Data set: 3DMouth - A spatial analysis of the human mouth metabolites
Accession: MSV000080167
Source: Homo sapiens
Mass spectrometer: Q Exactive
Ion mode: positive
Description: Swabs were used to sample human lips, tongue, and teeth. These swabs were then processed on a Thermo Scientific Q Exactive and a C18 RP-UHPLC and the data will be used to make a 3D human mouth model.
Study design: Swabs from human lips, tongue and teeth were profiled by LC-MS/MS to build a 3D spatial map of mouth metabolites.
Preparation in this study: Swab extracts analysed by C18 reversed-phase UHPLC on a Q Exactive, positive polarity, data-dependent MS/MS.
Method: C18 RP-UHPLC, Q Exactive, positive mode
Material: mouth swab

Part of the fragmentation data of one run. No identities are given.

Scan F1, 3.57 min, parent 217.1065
DOMINANT (above 60% of base peak): m/z 155.0701, 173.0807, 217.1063
MAJOR (25-60%): m/z 111.0443
MINOR (5-25%): m/z 83.0497, 89.0602, 101.0601, 127.0757, 129.0546, 156.0738, 174.0867, 199.0961
TRACE (below 5%): m/z 87.0452, 89.0242, 172.9535, 194.9464

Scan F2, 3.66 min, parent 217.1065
DOMINANT (above 60% of base peak): m/z 155.0702, 173.0808, 217.1062
MAJOR (25-60%): m/z 111.0443
MINOR (5-25%): m/z 83.0497, 89.0604, 101.0601, 127.0768, 129.0547, 156.0736, 174.0869, 199.0964
TRACE (below 5%): m/z 83.0864, 85.0661, 87.0451, 112.0487, 172.9543, 194.9460

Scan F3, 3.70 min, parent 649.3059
DOMINANT (above 60% of base peak): m/z 155.0723
MINOR (5-25%): m/z 111.0455, 173.0829, 217.1098
TRACE (below 5%): m/z 452.3299, 558.2237

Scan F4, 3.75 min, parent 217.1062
DOMINANT (above 60% of base peak): m/z 155.0701, 173.0807, 217.1062
MAJOR (25-60%): m/z 111.0443
MINOR (5-25%): m/z 83.0497, 89.0611, 101.0601, 127.0768, 129.0546, 156.0738, 174.0844, 194.9430, 199.0966
TRACE (below 5%): m/z 83.0870, 85.0659, 87.0452, 89.0245, 113.0608, 172.9548

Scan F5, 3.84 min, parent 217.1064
DOMINANT (above 60% of base peak): m/z 155.0701, 173.0807, 217.1060
MAJOR (25-60%): m/z 111.0442
MINOR (5-25%): m/z 83.0504, 89.0610, 101.0600, 129.0547, 156.0732, 174.0842, 194.9425, 199.0962
TRACE (below 5%): m/z 83.0866, 85.0662, 87.0452, 89.0248, 112.0488, 127.0768, 172.9547

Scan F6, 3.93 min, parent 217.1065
DOMINANT (above 60% of base peak): m/z 155.0701, 173.0808, 217.1062
MAJOR (25-60%): m/z 111.0443, 129.0547
MINOR (5-25%): m/z 83.0505, 85.0661, 89.0603, 101.0601, 127.0771, 135.1186, 156.0738, 174.0842, 194.9461, 199.0994
TRACE (below 5%): m/z 83.0867, 87.0452, 112.0486, 153.1290, 172.9546, 190.9545

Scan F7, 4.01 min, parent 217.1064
DOMINANT (above 60% of base peak): m/z 155.0702, 173.0808, 217.1061
MAJOR (25-60%): m/z 111.0456
MINOR (5-25%): m/z 83.0498, 89.0612, 101.0600, 129.0547, 156.0759, 172.9548, 174.0862, 194.9460, 199.0993
TRACE (below 5%): m/z 87.0449, 89.0244, 112.0483, 127.0767, 130.0335, 190.9548

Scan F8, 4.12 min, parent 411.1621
DOMINANT (above 60% of base peak): m/z 411.1620
TRACE (below 5%): m/z 84.0819, 162.1339, 165.8649, 301.1450, 347.7244

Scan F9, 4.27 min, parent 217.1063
DOMINANT (above 60% of base peak): m/z 155.0701, 217.1057
MAJOR (25-60%): m/z 111.0443, 173.0807
MINOR (5-25%): m/z 83.0498, 89.0611, 101.0601, 128.1452, 129.0547, 156.0759, 174.0845, 194.9440, 199.0997
TRACE (below 5%): m/z 83.0866, 84.9609, 85.0659, 89.0243, 112.0487, 127.0765, 130.0332, 172.9431, 172.9556, 190.9535, 190.9675

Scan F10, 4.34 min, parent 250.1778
DOMINANT (above 60% of base peak): m/z 250.1817
MINOR (5-25%): m/z 84.9607, 111.8785, 133.9713, 193.0624, 200.9210, 203.9398, 205.1247, 226.9572, 228.9162, 245.8348
TRACE (below 5%): m/z 95.0868, 106.0589, 193.8889

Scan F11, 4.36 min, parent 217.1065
DOMINANT (above 60% of base peak): m/z 155.0701, 173.0807, 217.1057
MAJOR (25-60%): m/z 111.0456
MINOR (5-25%): m/z 83.0498, 89.0610, 101.0612, 127.0769, 129.0546, 156.0739, 172.9548, 174.0868, 194.9466, 199.0994
TRACE (below 5%): m/z 85.0661, 87.0451, 130.0333, 157.0271, 190.9544

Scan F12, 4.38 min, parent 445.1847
DOMINANT (above 60% of base peak): m/z 119.0857
MAJOR (25-60%): m/z 133.0664
MINOR (5-25%): m/z 120.0908, 149.0616
TRACE (below 5%): m/z 91.0588, 93.0711, 97.0967, 111.0375, 111.0454, 120.0829, 129.0554, 135.0816, 147.0666, 165.0553, 196.1148, 331.9360, 335.8151, 359.0340

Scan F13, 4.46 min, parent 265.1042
DOMINANT (above 60% of base peak): m/z 84.9608, 133.0665, 220.9075, 240.9136
MAJOR (25-60%): m/z 237.1040, 258.0965

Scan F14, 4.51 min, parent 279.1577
DOMINANT (above 60% of base peak): m/z 149.0233
MAJOR (25-60%): m/z 219.0598, 279.1578
MINOR (5-25%): m/z 80.9489, 84.9610, 95.0870, 107.0716, 150.0279, 193.0991, 219.0793, 237.0897
TRACE (below 5%): m/z 89.0611, 95.0269, 169.0547, 173.0828, 181.1200, 234.9630

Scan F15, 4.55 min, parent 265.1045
DOMINANT (above 60% of base peak): m/z 265.1039
MINOR (5-25%): m/z 84.9608, 133.0653, 212.9651, 242.9605, 247.1718
TRACE (below 5%): m/z 167.1202, 189.9051

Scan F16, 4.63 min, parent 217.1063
DOMINANT (above 60% of base peak): m/z 155.0722, 217.1056
MAJOR (25-60%): m/z 111.0443, 173.0807
MINOR (5-25%): m/z 83.0496, 89.0611, 101.0600, 129.0547, 156.0734, 172.9549, 174.0869, 194.9461, 199.0996
TRACE (below 5%): m/z 83.0867, 84.9608, 85.0660, 89.0245, 112.0486, 127.0768, 130.0335, 130.0591, 149.0139, 157.0271, 172.9419, 190.9542, 190.9682, 203.1445

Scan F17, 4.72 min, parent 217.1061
DOMINANT (above 60% of base peak): m/z 155.0723, 173.0807, 217.1056
MAJOR (25-60%): m/z 111.0443
MINOR (5-25%): m/z 83.0505, 89.0603, 101.0601, 129.0546, 156.0756, 163.0772, 172.9551, 174.0866, 199.0990
TRACE (below 5%): m/z 87.0451, 101.0550, 112.0480, 130.0331, 190.9535, 190.9662, 194.1087, 194.9450

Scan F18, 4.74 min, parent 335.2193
DOMINANT (above 60% of base peak): m/z 224.9414, 273.2253, 296.2605, 305.2094, 313.0505, 315.2170, 323.2798

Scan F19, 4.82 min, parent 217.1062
DOMINANT (above 60% of base peak): m/z 155.0701, 173.0807, 217.1057
MAJOR (25-60%): m/z 111.0442
MINOR (5-25%): m/z 83.0497, 89.0611, 101.0601, 129.0547, 156.0739, 172.9548, 174.0866, 190.9557, 194.9467, 199.0989
TRACE (below 5%): m/z 84.9607, 85.0659, 87.0451, 89.0243, 99.0454, 112.0484, 127.0764, 172.9417, 203.1457

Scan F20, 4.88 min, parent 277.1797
DOMINANT (above 60% of base peak): m/z 235.1689, 277.1836
MAJOR (25-60%): m/z 149.0253
MINOR (5-25%): m/z 80.9491, 196.0233, 213.9237, 236.1744, 259.1704
TRACE (below 5%): m/z 84.9608, 123.1086, 146.1922, 173.0824, 200.1439, 203.9388, 212.9474, 233.1540, 244.8755, 250.8925, 259.1451, 260.1770

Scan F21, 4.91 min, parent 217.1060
DOMINANT (above 60% of base peak): m/z 155.0701, 217.1055
MAJOR (25-60%): m/z 111.0443, 173.0808
MINOR (5-25%): m/z 83.0496, 89.0611, 101.0601, 127.0768, 129.0548, 156.0756, 172.9543, 190.9559, 194.9462, 199.0992
TRACE (below 5%): m/z 83.0866, 84.9608, 87.0448, 95.0500, 157.0278, 174.0855

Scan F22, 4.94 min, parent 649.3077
DOMINANT (above 60% of base peak): m/z 155.0723
MINOR (5-25%): m/z 111.0449, 173.0835, 217.1101
TRACE (below 5%): m/z 77.1047, 117.1489, 129.0564, 156.0757, 479.3263, 500.8260

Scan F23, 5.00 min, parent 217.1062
DOMINANT (above 60% of base peak): m/z 155.0702, 217.1059
MAJOR (25-60%): m/z 111.0456, 173.0807
MINOR (5-25%): m/z 83.0498, 89.0610, 101.0611, 127.0770, 129.0546, 156.0758, 172.9543, 174.0862, 199.0991
TRACE (below 5%): m/z 83.0862, 85.0661, 89.0242, 95.0502, 112.0481, 147.0663, 154.9426, 190.9536, 190.9672, 194.9458, 203.1469

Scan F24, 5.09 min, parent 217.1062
DOMINANT (above 60% of base peak): m/z 155.0701, 173.0808, 217.1057
MAJOR (25-60%): m/z 111.0456
MINOR (5-25%): m/z 83.0498, 89.0610, 101.0600, 129.0547, 156.0736, 172.9548, 174.0873, 199.0991
TRACE (below 5%): m/z 83.0866, 87.0452, 89.0245, 95.0506, 127.0766, 130.0336, 157.0276, 190.9546, 203.1442

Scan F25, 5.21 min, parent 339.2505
DOMINANT (above 60% of base peak): m/z 339.2496
MINOR (5-25%): m/z 252.0385, 305.2157
TRACE (below 5%): m/z 80.9490, 95.0805, 95.0864, 103.0764, 123.8362, 201.1921, 244.3004, 279.1098

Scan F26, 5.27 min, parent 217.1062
DOMINANT (above 60% of base peak): m/z 155.0702, 173.0807, 217.1057
MAJOR (25-60%): m/z 111.0443
MINOR (5-25%): m/z 83.0497, 89.0610, 101.0600, 129.0547, 156.0758, 172.9549, 174.0862, 199.0986
TRACE (below 5%): m/z 80.9492, 83.0867, 84.9608, 85.0660, 87.0450, 99.0452, 112.0483, 127.0767, 157.1063, 190.9543, 190.9682, 194.9450

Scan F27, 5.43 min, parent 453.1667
DOMINANT (above 60% of base peak): m/z 453.1667
MINOR (5-25%): m/z 413.2744
TRACE (below 5%): m/z 112.9946, 219.2007, 339.0009

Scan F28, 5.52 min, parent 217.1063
DOMINANT (above 60% of base peak): m/z 155.0723, 173.0807, 217.1057
MAJOR (25-60%): m/z 111.0456
MINOR (5-25%): m/z 83.0505, 89.0602, 101.0611, 129.0545, 156.0756, 172.9546, 174.0867, 199.0991
TRACE (below 5%): m/z 81.0707, 83.0867, 87.0453, 89.0246, 107.0711, 123.0255, 127.0764, 161.1342, 174.0722, 177.0198, 190.9532, 190.9659

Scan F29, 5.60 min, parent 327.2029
DOMINANT (above 60% of base peak): m/z 123.0806
MAJOR (25-60%): m/z 149.0710, 271.1435, 327.1985
MINOR (5-25%): m/z 98.9855, 124.0852
TRACE (below 5%): m/z 89.0607, 95.0168, 123.8626, 159.1195, 205.9379, 236.2951, 241.9975, 272.1500

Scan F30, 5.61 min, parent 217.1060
DOMINANT (above 60% of base peak): m/z 155.0701, 173.0806, 217.1056
MAJOR (25-60%): m/z 111.0456
MINOR (5-25%): m/z 83.0496, 89.0612, 101.0612, 129.0546, 156.0758, 172.9549
TRACE (below 5%): m/z 80.9489, 83.0865, 85.0659, 87.0451, 111.0815, 112.0484, 127.0763, 130.0339, 154.9431, 157.0272, 161.1335, 172.9417, 174.0852, 190.9668, 199.0981, 203.1451, 215.0238

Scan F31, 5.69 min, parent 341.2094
DOMINANT (above 60% of base peak): m/z 341.2144
MINOR (5-25%): m/z 95.0170, 109.1024, 232.9310
TRACE (below 5%): m/z 89.0609, 95.0868, 224.9417, 301.1424

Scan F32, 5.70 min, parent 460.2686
DOMINANT (above 60% of base peak): m/z 119.0857
MINOR (5-25%): m/z 120.0899, 135.0822
TRACE (below 5%): m/z 80.9497, 102.9628, 107.0868, 140.1221, 409.1547

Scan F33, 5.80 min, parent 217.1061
DOMINANT (above 60% of base peak): m/z 155.0701, 173.0807, 217.1057
MAJOR (25-60%): m/z 111.0456
MINOR (5-25%): m/z 83.0505, 89.0611, 101.0601, 129.0550, 156.0756, 172.9546, 199.0994
TRACE (below 5%): m/z 80.9492, 84.9608, 85.0660, 112.0492, 127.0765, 156.0638, 174.0859, 190.9542

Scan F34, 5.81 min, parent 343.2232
DOMINANT (above 60% of base peak): m/z 343.2233
MINOR (5-25%): m/z 240.2342
TRACE (below 5%): m/z 80.9495, 81.0712, 84.9610, 95.0865, 97.1020, 133.0869, 146.1081, 150.8144, 155.0707, 163.0765, 173.0814, 175.0700, 205.8444, 232.9309, 241.2386

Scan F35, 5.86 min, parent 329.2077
DOMINANT (above 60% of base peak): m/z 329.2079
TRACE (below 5%): m/z 84.9608, 96.8657, 154.0662, 165.1150, 171.0147, 186.0190, 253.0773, 271.1765

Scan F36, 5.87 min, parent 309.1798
DOMINANT (above 60% of base peak): m/z 83.0866, 84.9609, 97.1023, 105.0868, 111.1181, 135.1187, 167.0352, 293.2155
MAJOR (25-60%): m/z 81.0713, 95.0867, 140.9325, 285.0128

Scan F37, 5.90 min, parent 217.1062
DOMINANT (above 60% of base peak): m/z 155.0701, 173.0807, 217.1056
MAJOR (25-60%): m/z 111.0443
MINOR (5-25%): m/z 83.0497, 89.0610, 101.0611, 127.0768, 129.0546, 156.0756, 172.9545, 174.0867, 199.0994
TRACE (below 5%): m/z 80.9492, 83.0867, 85.0660, 123.0253, 126.0143, 130.0592, 157.0272, 190.9536, 191.1202, 203.1444

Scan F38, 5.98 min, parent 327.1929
DOMINANT (above 60% of base peak): m/z 89.0612, 95.0169, 98.9854, 123.0817, 159.0825, 189.0132
MAJOR (25-60%): m/z 169.0669, 210.1865, 249.7490, 283.1182

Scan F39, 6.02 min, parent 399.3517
DOMINANT (above 60% of base peak): m/z 296.2942
MINOR (5-25%): m/z 101.0611, 129.0560, 147.0650, 172.1354, 284.2638, 297.2975
TRACE (below 5%): m/z 85.1022, 111.0451, 241.8511

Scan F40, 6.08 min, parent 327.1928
DOMINANT (above 60% of base peak): m/z 98.9851, 123.0816
MAJOR (25-60%): m/z 81.0708, 89.0609, 95.0168, 95.0502, 95.0866, 109.1022, 131.0860, 133.0869, 304.0797, 320.1332

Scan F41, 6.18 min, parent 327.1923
DOMINANT (above 60% of base peak): m/z 95.0169, 95.0865, 98.9849, 281.1924
MAJOR (25-60%): m/z 89.0611, 123.0819, 191.9314, 262.7552, 262.8342, 265.2177, 304.1543

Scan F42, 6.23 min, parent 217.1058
DOMINANT (above 60% of base peak): m/z 155.0701, 173.0832, 217.1055
MAJOR (25-60%): m/z 111.0442
MINOR (5-25%): m/z 83.0505, 89.0610, 101.0613, 129.0548, 150.0996, 156.0760, 161.1343, 164.0975, 172.9548, 173.1005, 174.0864, 182.1060, 199.0996
TRACE (below 5%): m/z 80.9491, 81.0707, 83.0870, 95.0869, 121.1025, 130.0329, 135.1179, 147.1182, 154.9437, 159.1050, 190.9547

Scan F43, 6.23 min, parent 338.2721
DOMINANT (above 60% of base peak): m/z 303.2313
MAJOR (25-60%): m/z 304.2346, 321.2422
MINOR (5-25%): m/z 189.1653, 263.2038, 275.2415, 285.2210, 286.2273, 322.2505
TRACE (below 5%): m/z 81.0711, 95.0868, 107.0867, 109.1026, 119.0868, 123.1181, 133.1028, 137.1342, 199.1503, 217.1606, 240.9134, 243.1784, 245.1936, 257.2281, 299.1664, 299.2009

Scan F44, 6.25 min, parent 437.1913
DOMINANT (above 60% of base peak): m/z 437.1927
MINOR (5-25%): m/z 140.0697
TRACE (below 5%): m/z 149.0244, 293.3151, 371.1690

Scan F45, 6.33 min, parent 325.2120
DOMINANT (above 60% of base peak): m/z 325.2129
TRACE (below 5%): m/z 89.0608, 95.0866, 109.1022, 135.1189, 161.1358, 199.1981, 285.1583, 285.1862

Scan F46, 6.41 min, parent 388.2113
DOMINANT (above 60% of base peak): m/z 155.0700
MAJOR (25-60%): m/z 173.0830
MINOR (5-25%): m/z 111.0454, 156.0753, 163.0770, 217.1100
TRACE (below 5%): m/z 83.0501, 129.0556, 199.0981, 201.1958, 261.1341, 345.1579

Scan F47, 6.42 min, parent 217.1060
DOMINANT (above 60% of base peak): m/z 155.0701, 173.0808, 217.1055
MAJOR (25-60%): m/z 111.0443
MINOR (5-25%): m/z 83.0505, 89.0611, 101.0611, 129.0547, 156.0755, 172.9544, 173.1031, 174.0864, 182.1089, 199.0991
TRACE (below 5%): m/z 81.0712, 83.0866, 85.0658, 87.0449, 89.0245, 95.0867, 112.0485, 121.1023, 127.0766, 130.0335, 133.1025, 135.1187, 161.1342, 203.1455

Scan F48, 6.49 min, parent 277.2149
DOMINANT (above 60% of base peak): m/z 149.0232
MINOR (5-25%): m/z 81.0712, 235.1690, 259.2097
TRACE (below 5%): m/z 80.9492, 95.0868, 119.0871, 255.1296

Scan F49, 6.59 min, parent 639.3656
DOMINANT (above 60% of base peak): m/z 327.2289
MAJOR (25-60%): m/z 335.1242
MINOR (5-25%): m/z 327.1938, 328.2323, 336.1340

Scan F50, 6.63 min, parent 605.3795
DOMINANT (above 60% of base peak): m/z 327.2289
MINOR (5-25%): m/z 301.1405, 328.2320
TRACE (below 5%): m/z 155.0720

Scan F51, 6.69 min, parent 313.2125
DOMINANT (above 60% of base peak): m/z 91.0547, 313.2130
MAJOR (25-60%): m/z 149.0232
MINOR (5-25%): m/z 92.0580
TRACE (below 5%): m/z 149.0617, 150.0285, 297.1916
